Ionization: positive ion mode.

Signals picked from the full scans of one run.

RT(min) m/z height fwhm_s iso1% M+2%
0.53 135.973 1.4e1 5 - -
0.53 178.994 1.3e1 11 - -
0.53 100.016 1.1e1 8 - -
0.54 185.992 2.1e1 32 - -
0.54 421.903 1.2e1 6 - -
0.54 419.891 7.5e0 7 - -
0.54 335.829 7.1e0 7 - -
0.56 300.864 2.8e1 22 - -
0.56 297.083 2.8e1 9 - -
0.58 281.051 2.4e1 14 - -
0.58 267.897 2.0e1 6 - -
0.58 110.981 1.8e1 20 - -
0.58 459.812 1.8e1 12 - -
0.58 113.945 1.5e1 7 - -
0.58 124.958 1.2e1 15 - -
0.60 158.005 2.0e1 12 - -
0.60 299.858 1.3e1 10 - -
0.61 236.941 9.5e0 7 - -
0.61 519.699 7.1e0 9 - -
0.63 110.977 1.6e1 12 - -
0.63 161.970 1.5e1 5 - -
0.63 445.775 1.2e1 4 - -
0.63 308.884 8.1e0 7 - -
0.63 118.949 8.1e0 6 - -
0.63 114.079 5.1e0 12 - -
0.65 466.720 6.1e0 6 - -
0.66 113.941 1.3e1 5 - -
0.70 130.968 2.2e1 9 - -
0.71 100.028 2.2e1 4 - -
0.85 195.933 2.9e1 6 - -
0.87 109.029 1.5e1 7 - -
0.94 204.092 3.0e1 4 - -
0.94 115.042 1.8e1 4 - -
0.95 128.036 1.1e1 7 - -
0.97 176.974 1.8e1 5 - -
1.00 230.949 2.5e1 7 - -
1.00 319.983 2.5e1 12 - -
1.00 113.024 2.0e1 16 - -
1.02 567.851 1.2e1 5 - -
1.02 298.953 1.1e1 8 - -
